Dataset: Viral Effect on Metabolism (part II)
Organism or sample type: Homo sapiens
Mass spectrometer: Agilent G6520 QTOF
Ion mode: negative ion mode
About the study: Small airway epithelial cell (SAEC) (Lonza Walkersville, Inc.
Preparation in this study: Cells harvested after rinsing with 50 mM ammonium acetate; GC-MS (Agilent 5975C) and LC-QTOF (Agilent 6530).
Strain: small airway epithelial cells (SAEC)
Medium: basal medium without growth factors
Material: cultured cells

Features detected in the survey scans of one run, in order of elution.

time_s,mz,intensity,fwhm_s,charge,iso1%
1777,580.965,8.8e2,23,-,-
1778,365.108,1.2e3,42,-,-
1778,307.014,1.1e3,8,-,-
1778,419.244,9.5e2,10,-,-
1778,196.994,9.2e2,15,-,-
1779,234.924,1.3e3,45,-,-
1780,156.946,1.3e3,7,-,-
1781,194.939,1.3e3,6,-,-
1782,448.268,1.1e3,15,-,-
1782,475.303,1.0e3,15,-,-
1783,288.909,1.5e3,112,-,-
1784,391.237,7.9e2,19,-,-
1785,530.962,8.3e2,21,-,-
1786,365.257,1.4e3,19,-,-
1786,268.155,1.0e3,85,-,-
1787,592.330,8.1e2,67,-,-
1788,1174.218,1.7e3,9,-,-
1788,347.010,1.7e3,5,-,-
1788,325.183,1.6e3,157,-,-
1788,255.028,1.4e3,31,-,-
1788,262.074,1.4e3,127,-,-
1788,883.000,1.2e3,10,-,-
1788,293.177,1.2e3,35,-,-
1788,867.004,1.1e3,32,-,-
1788,248.048,1.1e3,5,-,-
1788,706.995,1.1e3,68,-,-
1788,339.200,1.0e3,11,-,-
1788,271.022,1.0e3,17,-,-
1788,908.050,9.5e2,17,-,-
1788,691.974,8.8e2,96,-,-
1788,941.006,8.7e2,14,-,-
1788,242.177,8.5e2,8,-,-
1788,419.241,8.5e2,30,-,-
1788,305.022,8.2e2,21,-,-
1788,257.238,8.0e2,14,-,-
1788,267.231,7.9e2,26,-,-
1788,279.232,7.8e2,25,-,-
1789,194.936,1.6e3,29,-,-
1789,341.028,1.4e3,43,-,-
1789,334.143,9.8e2,90,-,-
1789,116.073,8.5e2,42,-,-
1790,344.994,1.4e3,10,-,-
1790,780.027,9.9e2,178,-,-
1793,461.289,1.2e3,42,-,-
1794,214.913,8.0e2,14,-,-
1795,286.102,1.5e3,59,-,-
1795,344.986,1.3e3,12,-,-
1795,195.037,1.1e3,41,-,-
1795,271.016,9.5e2,12,-,-
1795,249.972,8.5e2,12,-,-
1795,194.984,7.8e2,15,-,-
1796,448.264,1.1e3,32,-,-
1796,489.287,9.0e2,12,-,-
1796,263.103,7.6e2,4,-,-
1797,202.054,1.7e3,98,-,-
1797,447.272,1.5e3,126,-,-
1797,475.300,8.0e2,39,-,-
1797,286.046,7.8e2,7,-,-
1798,261.058,1.4e3,28,-,-
1798,307.010,1.4e3,23,-,-
1798,312.986,1.3e3,149,-,-
1798,234.049,1.2e3,76,-,-
1798,435.278,7.9e2,12,-,-
1799,220.067,7.9e2,15,-,-
1799,236.175,7.5e2,42,-,-
1800,194.058,8.7e2,18,-,-
1801,476.312,7.6e2,8,-,-
1805,132.996,1.5e3,86,-,-
1806,297.152,1.1e3,61,-,-
1806,263.104,1.0e3,9,-,-
1807,307.016,1.1e3,5,-,-
1807,446.276,8.0e2,29,-,-
1808,266.150,9.2e2,56,-,-
1809,318.147,1.1e3,7,-,-
1810,248.049,1.2e3,17,-,-
1810,117.000,9.4e2,50,-,-
1811,449.286,9.3e2,5,-,-
1812,293.179,8.5e2,12,-,-
1813,344.991,1.5e3,15,-,-
1813,271.017,9.1e2,15,-,-
1813,365.111,8.3e2,13,-,-
1813,435.275,8.1e2,10,-,-
1814,210.926,1.6e3,9,-,-
1817,608.382,9.0e2,53,-,-
1817,794.949,8.4e2,100,-,-
1817,463.288,7.8e2,25,-,-
1819,430.974,1.5e3,32,-,-
1819,396.866,8.9e2,32,-,-
1820,293.176,9.0e2,18,-,-
1821,344.990,1.1e3,9,-,-
1822,261.126,8.2e2,20,-,-
1822,276.050,7.8e2,43,-,-
1825,307.011,1.1e3,22,-,-
1825,345.086,1.1e3,63,-,-
1825,352.856,1.0e3,64,-,-
1825,185.154,8.0e2,133,-,-
1826,198.955,7.5e2,25,-,-
1828,448.264,1.0e3,38,-,-
1828,205.161,8.2e2,6,-,-
1828,449.287,7.9e2,10,-,-
